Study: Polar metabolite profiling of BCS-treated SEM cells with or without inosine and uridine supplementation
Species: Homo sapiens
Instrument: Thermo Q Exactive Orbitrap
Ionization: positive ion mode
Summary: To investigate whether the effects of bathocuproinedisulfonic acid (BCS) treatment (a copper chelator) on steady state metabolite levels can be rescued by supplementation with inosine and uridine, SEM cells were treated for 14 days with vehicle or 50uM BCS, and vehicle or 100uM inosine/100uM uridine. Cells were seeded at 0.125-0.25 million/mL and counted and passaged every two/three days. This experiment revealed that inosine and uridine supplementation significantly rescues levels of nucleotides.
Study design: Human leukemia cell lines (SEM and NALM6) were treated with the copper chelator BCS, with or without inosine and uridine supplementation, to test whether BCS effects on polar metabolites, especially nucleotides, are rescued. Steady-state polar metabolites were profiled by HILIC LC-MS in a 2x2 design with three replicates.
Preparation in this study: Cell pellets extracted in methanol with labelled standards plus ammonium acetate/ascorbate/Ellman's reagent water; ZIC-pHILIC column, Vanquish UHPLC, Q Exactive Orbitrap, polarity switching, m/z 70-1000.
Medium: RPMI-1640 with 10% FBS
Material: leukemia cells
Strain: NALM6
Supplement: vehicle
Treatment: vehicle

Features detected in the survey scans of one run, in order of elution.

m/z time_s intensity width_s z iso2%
85.028 333 1.0e5 32 - -
122.070 333 8.9e4 34 - -
378.169 333 7.0e4 9 - -
119.082 334 2.2e5 31 - -
280.162 334 8.9e4 19 - -
447.347 334 8.3e4 12 - -
333.299 334 8.1e4 8 - -
101.071 334 7.5e4 17 - -
350.157 334 7.2e4 10 - -
709.492 334 6.2e4 7 - -
282.116 334 6.1e4 10 - -
754.570 334 5.9e4 7 - -
104.071 335 4.9e5 30 - -
90.055 335 4.1e5 30 - -
691.995 335 1.4e5 38 - -
126.055 335 8.0e4 20 - -
548.010 336 2.6e5 35 - -
320.078 336 2.6e5 37 - -
403.118 336 1.1e5 81 - -
458.307 336 5.8e4 8 - -
155.154 337 1.8e5 17 - -
120.070 337 7.5e4 9 - -
159.157 337 6.3e4 9 - -
192.041 337 6.2e4 8 - -
130.086 339 5.5e5 24 - -
156.029 339 3.1e5 21 - -
192.047 339 1.3e5 19 - -
211.181 339 9.8e4 25 - -
362.157 339 7.6e4 16 - -
103.052 339 7.5e4 6 - -
771.607 339 7.3e4 10 - -
428.083 340 5.9e5 6 - -
410.073 340 5.1e5 8 - -
294.082 340 5.0e5 9 - -
276.071 340 4.7e5 5 - -
201.087 340 2.9e5 10 - -
275.087 340 2.5e5 10 - -
240.050 340 1.6e5 16 - -
278.087 340 1.5e5 74 - -
258.061 340 1.5e5 8 - -
215.066 340 1.4e5 19 - -
164.055 340 1.3e5 23 - -
191.103 340 1.2e5 17 - -
155.045 340 8.9e4 13 - -
798.634 340 8.4e4 30 - -
172.116 340 7.4e4 15 - -
152.057 341 5.2e5 17 - -
210.061 341 4.4e5 24 - -
277.055 341 9.6e4 17 - -
232.043 341 7.8e4 9 - -
146.045 342 3.4e5 17 - -
250.092 342 2.6e5 46 - -
118.089 342 1.8e5 8 - -
224.102 342 8.5e4 10 - -
337.031 342 7.3e4 8 - -
182.190 343 4.0e5 23 - -
156.102 343 2.7e5 21 - -
273.071 343 1.0e5 20 - -
161.137 344 4.9e5 27 - -
185.165 344 3.6e5 18 - -
290.240 344 8.4e4 16 - -
216.196 345 1.0e5 13 - -
260.076 345 9.1e4 29 - -
118.081 345 8.8e4 17 - -
696.950 345 8.5e4 8 - -
123.103 345 7.6e4 7 - -
230.066 345 7.5e4 9 - -
155.107 347 7.1e4 17 - -
116.066 348 4.2e5 5 - -
123.097 348 2.9e5 20 - -
134.118 348 2.7e5 18 - -
275.074 348 1.0e5 42 - -
267.083 348 8.9e4 15 - -
282.118 348 8.2e4 10 - -
191.143 348 6.7e4 15 - -
116.065 349 5.6e5 15 - -
520.073 349 1.0e5 14 - -
241.154 350 9.1e5 22 - -
173.165 350 3.4e5 13 - -
203.175 350 1.2e5 8 - -
305.268 350 9.6e4 31 - -
512.416 350 8.5e4 39 - -
146.154 350 8.5e4 18 - -
181.028 350 7.1e4 8 - -
222.092 350 6.6e4 8 - -
846.902 350 6.4e4 17 - -
166.072 351 9.0e5 23 - -
514.059 351 9.8e4 9 - -
128.107 351 9.7e4 39 - -
418.932 351 9.1e4 18 - -
237.169 351 7.8e4 8 - -
333.300 351 7.8e4 9 - -
420.955 352 8.4e5 51 - -
213.160 352 1.2e5 93 - -
432.280 352 9.2e4 25 - -
89.997 352 8.5e4 12 - -
133.079 352 8.1e4 15 - -
153.091 352 7.6e4 14 - -
171.185 352 7.3e4 10 - -
773.587 352 6.0e4 10 - -
240.109 354 1.0e6 25 1 -
116.102 354 6.4e5 9 - -
132.138 354 3.5e5 12 - -
576.410 354 3.2e5 115 - -
116.062 354 2.9e5 16 - -
570.457 354 1.6e5 165 - -
188.128 354 1.2e5 42 - -
452.929 354 1.1e5 31 - -
242.158 354 1.1e5 27 - -
445.177 354 9.3e4 15 - -
304.066 354 9.1e4 10 - -
709.491 354 8.8e4 16 - -
138.091 354 7.4e4 18 - -
445.994 354 6.4e4 10 - -
459.988 354 6.3e4 13 - -
830.905 355 1.9e5 28 - -
71.939 355 1.4e5 17 - -
506.347 355 1.1e5 13 - -
534.379 355 1.0e5 16 - -
396.199 355 1.0e5 69 - -
419.113 355 7.2e4 9 - -
228.232 355 7.2e4 21 - -
477.950 355 7.0e4 9 - -
95.060 355 6.9e4 12 - -
425.287 356 2.4e5 74 - -
518.369 356 2.4e5 21 - -
116.061 356 2.1e5 13 - -
468.389 356 1.3e5 23 - -
766.531 356 9.4e4 12 - -
175.148 356 9.3e4 27 - -
548.504 356 9.3e4 14 - -
393.150 356 8.8e4 10 - -
307.113 356 8.1e4 14 - -
381.170 356 6.8e4 14 - -
128.143 357 3.6e5 15 - -
501.390 357 3.4e5 20 1 -
242.222 357 1.6e5 17 - -
118.122 357 1.5e5 6 - -
170.096 357 1.3e5 108 - -
120.044 357 9.7e4 29 - -
537.192 357 8.5e4 13 - -
121.087 357 6.9e4 9 - -
544.015 358 4.9e5 13 1 -
779.518 358 1.9e5 17 - -
200.184 358 1.1e5 54 - -
485.394 358 9.0e4 9 - -
147.121 358 8.8e4 14 - -
459.988 358 8.4e4 7 - -
163.133 358 8.0e4 23 - -
75.076 359 1.0e6 21 - -
117.068 359 8.8e5 23 - -
242.124 359 5.0e5 20 1 -
166.123 359 1.4e5 10 - -
614.483 359 1.1e5 91 - -
71.073 359 8.5e4 10 - -
519.372 359 8.0e4 14 - -
467.384 359 7.0e4 14 - -
157.170 360 5.2e5 13 - -
512.043 360 2.1e5 17 - -
496.939 360 1.3e5 23 - -
116.105 362 7.2e5 10 1 -
450.933 362 7.0e5 37 1 -
121.081 362 6.1e5 21 - -
116.077 362 5.9e5 14 - -
157.097 362 3.8e5 25 - -
118.077 362 3.3e5 21 - -
159.149 362 2.0e5 10 - -
469.399 362 1.1e5 17 - -
101.071 362 7.6e4 21 - -
378.169 362 6.8e4 9 - -
836.913 363 9.0e5 23 1 25
230.186 363 3.9e5 9 - -
116.057 363 2.7e5 8 - -
116.079 363 2.6e5 8 - -
359.253 363 2.6e5 17 - -
466.907 363 2.4e5 16 - -
514.314 363 1.5e5 20 - -
846.902 363 1.3e5 9 - -
141.139 363 1.2e5 18 - -
929.983 363 9.8e4 14 - -
163.112 363 9.7e4 35 - -
167.076 363 7.7e4 8 - -
447.346 363 5.8e4 8 - -
116.036 364 9.3e5 12 - -
778.515 364 2.6e5 43 - -
394.352 364 2.3e5 164 - -
343.259 364 1.7e5 17 - -
818.929 364 1.5e5 38 - -
328.109 364 1.5e5 33 - -
370.279 364 8.4e4 21 - -
353.324 364 7.8e4 9 - -
196.133 364 7.5e4 9 - -
716.556 364 6.5e4 8 - -
229.154 365 3.8e5 20 - -
440.943 365 2.2e5 31 - -
189.123 365 1.7e5 32 - -
853.889 365 1.1e5 14 1 -
460.977 365 1.0e5 17 - -
380.336 365 8.2e4 13 - -
152.107 365 7.8e4 8 - -
